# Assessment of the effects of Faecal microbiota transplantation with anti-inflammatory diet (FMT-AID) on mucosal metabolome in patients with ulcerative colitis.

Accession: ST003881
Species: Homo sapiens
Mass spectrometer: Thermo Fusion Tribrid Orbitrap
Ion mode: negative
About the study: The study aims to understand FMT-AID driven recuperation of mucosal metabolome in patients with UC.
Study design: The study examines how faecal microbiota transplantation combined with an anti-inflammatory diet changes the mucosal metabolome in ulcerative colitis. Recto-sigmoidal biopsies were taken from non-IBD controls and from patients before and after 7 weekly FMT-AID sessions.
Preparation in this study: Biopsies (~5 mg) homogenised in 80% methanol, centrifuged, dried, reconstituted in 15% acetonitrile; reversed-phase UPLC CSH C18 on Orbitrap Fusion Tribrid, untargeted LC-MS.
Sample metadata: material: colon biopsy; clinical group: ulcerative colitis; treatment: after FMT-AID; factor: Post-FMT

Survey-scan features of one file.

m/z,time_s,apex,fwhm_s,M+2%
349.9742,472,1.2e4,7,-
501.2687,474,1.6e5,9,-
139.0763,474,2.9e4,7,-
247.0225,474,1.7e4,9,-
135.0450,474,1.5e4,31,-
562.2890,474,1.3e4,7,-
195.0638,475,1.5e5,7,-
179.0349,475,1.4e5,11,-
471.1868,475,1.1e5,5,-
247.0825,475,8.7e4,12,-
674.7886,475,6.6e4,5,-
387.2255,475,6.1e4,7,-
622.7536,475,4.8e4,7,-
799.3224,475,4.6e4,7,-
157.0505,475,4.6e4,21,-
774.3076,475,4.5e4,7,-
397.2462,475,3.9e4,9,-
173.4680,475,3.4e4,11,-
217.1082,475,3.2e4,11,-
489.2373,475,1.2e4,7,-
315.0699,475,1.0e4,9,-
230.9969,477,2.0e5,68,-
138.0195,477,1.5e5,9,-
443.2882,477,8.5e4,9,-
441.2361,477,5.2e4,11,-
488.2521,477,1.9e4,9,-
189.0768,479,5.0e4,14,-
241.1083,479,4.8e4,9,-
577.2984,479,4.7e4,7,-
157.0869,479,4.6e4,16,-
270.0961,479,2.6e4,7,-
340.1882,479,2.1e4,12,-
437.2776,479,1.7e4,9,-
314.0708,479,1.4e4,12,-
255.1352,479,1.2e4,7,-
542.2841,481,9.5e4,5,-
690.8565,481,6.0e4,5,-
270.1173,481,5.6e4,7,-
145.0504,481,3.1e4,16,-
164.0352,481,2.9e4,18,-
544.2041,481,1.8e4,28,-
454.0772,481,1.7e4,14,-
687.2756,481,1.7e4,7,-
207.9675,481,1.4e4,175,-
245.1031,481,1.2e4,19,-
141.0556,481,1.1e4,70,-
826.9130,482,5.1e4,9,-
733.3223,482,5.0e4,5,-
196.0251,482,1.7e4,19,-
461.2057,482,1.4e4,7,-
454.2678,482,1.3e4,11,-
775.3280,482,1.2e4,11,-
274.1121,484,9.8e4,5,-
194.9058,484,5.7e4,227,-
502.2527,486,1.2e5,7,-
229.1082,486,1.7e4,30,-
519.2466,486,1.6e4,7,-
503.2156,486,1.1e4,7,-
515.2840,488,1.0e5,7,-
514.3252,488,2.7e4,7,-
333.1558,488,2.1e4,11,-
244.1192,488,1.8e4,11,-
732.3351,488,1.3e4,24,-
227.0925,490,7.4e4,9,-
462.1922,490,5.6e4,12,-
809.4433,490,4.9e4,5,-
528.7114,490,4.7e4,31,-
175.0974,490,3.2e4,9,-
514.2891,490,2.9e4,11,-
431.2305,490,1.9e4,9,-
136.9644,490,1.6e4,213,-
236.0929,491,1.3e5,11,-
151.0399,491,7.9e4,11,-
197.0819,491,5.3e4,7,-
245.1508,491,4.0e4,7,-
186.0560,491,2.1e4,14,-
269.1033,491,2.0e4,14,-
290.1072,491,1.2e4,10,-
217.1081,493,7.5e4,9,-
714.4056,493,6.6e4,5,-
208.0615,493,6.2e4,37,-
578.2533,493,5.2e4,7,-
798.4019,493,4.6e4,5,-
220.0979,493,3.5e4,9,-
237.0770,493,2.8e4,10,-
679.3145,493,1.7e4,9,-
254.0495,493,1.6e4,21,-
91.0053,493,1.4e4,18,-
120.0123,493,1.4e4,16,-
167.0348,493,1.2e4,54,-
685.3540,495,1.1e5,7,-
127.0763,495,1.1e5,21,-
333.1114,495,9.2e4,10,43
659.7871,495,5.6e4,5,-
200.1292,495,4.7e4,5,-
360.1304,495,2.6e4,12,-
713.3639,495,2.5e4,7,-
179.0560,495,1.6e4,196,-
620.2929,495,1.6e4,9,-
166.0144,495,1.3e4,156,-
398.1065,496,6.7e4,5,-
467.1247,496,6.6e4,12,-
487.2416,496,5.7e4,9,-
392.1832,496,5.1e4,9,-
303.1388,496,4.2e4,9,-
317.1243,496,3.8e4,7,-
569.3677,496,3.3e4,7,-
529.2130,496,2.6e4,37,-
145.0505,496,2.5e4,82,-
270.9918,496,1.6e4,9,-
173.0818,498,2.3e5,10,-
297.1346,498,1.0e5,12,-
239.0537,498,2.6e4,17,-
677.3505,498,2.5e4,7,-
235.9952,498,2.1e4,10,-
361.1508,498,1.4e4,10,-
265.0718,498,1.4e4,7,-
514.2125,498,1.3e4,7,-
257.1035,498,1.1e4,10,-
425.2412,500,3.2e4,7,-
561.2246,500,1.8e4,9,-
715.3360,502,5.2e4,5,-
238.0721,502,3.4e4,10,-
317.1146,502,2.7e4,12,-
332.1541,502,1.9e4,16,-
463.2207,502,1.9e4,7,-
231.9922,502,1.3e4,73,-
389.1361,502,1.1e4,7,-
137.0354,502,1.0e4,64,-
189.1131,503,1.2e5,10,-
231.1238,503,6.6e4,10,-
432.1814,503,6.0e4,10,-
615.3368,503,5.5e4,5,-
146.9232,503,4.5e4,31,-
310.9801,503,2.8e4,19,-
169.0141,503,2.2e4,167,-
485.1538,503,2.1e4,24,-
649.7707,503,2.0e4,14,-
279.0423,505,1.1e5,21,-
601.8027,505,4.4e4,5,-
261.0384,505,3.0e4,7,-
347.0299,505,1.5e4,24,-
745.3102,505,1.1e4,7,-
339.9830,505,1.1e4,14,-
126.0195,505,1.0e4,54,-
286.1121,507,2.6e4,7,-
354.2037,507,1.6e4,9,-
476.1714,507,1.5e4,23,-
153.0919,507,1.0e4,7,-
184.0436,509,1.4e5,19,-
168.0300,509,7.0e4,17,-
515.2186,509,6.3e4,9,-
277.0671,509,5.9e4,7,-
125.0970,509,5.9e4,7,-
400.1914,509,4.7e4,7,-
287.0229,509,2.8e4,7,-
167.1076,509,1.3e4,26,-
140.0538,509,1.2e4,21,-
296.0324,510,7.9e4,19,-
337.1230,510,4.3e4,10,-
237.1133,510,3.2e4,7,-
322.1147,510,2.8e4,163,-
191.0348,510,2.5e4,7,-
225.0768,510,1.6e4,10,-
269.0135,510,1.5e4,19,-
291.1461,510,1.2e4,23,-
243.1238,512,7.7e4,10,-
241.0731,512,6.8e4,7,-
183.0045,512,3.5e4,24,-
203.1288,512,2.6e4,9,-
255.1140,512,1.9e4,14,-
259.1188,512,1.2e4,47,-
381.1072,514,6.1e4,7,-
213.0743,514,5.5e4,7,-
211.0974,514,5.1e4,9,-
375.1664,514,2.8e4,9,-
230.0645,514,1.4e4,7,-
770.3954,516,1.0e5,7,-
376.2344,516,4.6e4,9,-
187.1338,516,3.9e4,9,-
255.0876,516,2.5e4,10,-
317.1511,516,2.3e4,21,-
364.1254,517,4.6e4,200,-
182.0457,517,3.8e4,21,-
162.0558,517,3.6e4,7,-
453.6828,517,3.1e4,17,-
706.3064,517,2.3e4,9,-
255.1240,517,2.2e4,38,-
216.8538,517,2.2e4,277,-
295.1188,517,2.0e4,10,-
544.7633,517,1.7e4,7,-
114.9898,517,1.4e4,139,-
464.8791,517,1.1e4,36,-
199.0975,519,8.1e4,12,-
177.0556,519,5.0e4,8,-
243.0430,519,4.1e4,7,-
452.1502,519,2.5e4,12,-
231.1602,519,2.3e4,12,-
275.1502,519,2.2e4,9,-
212.0022,519,1.8e4,55,-
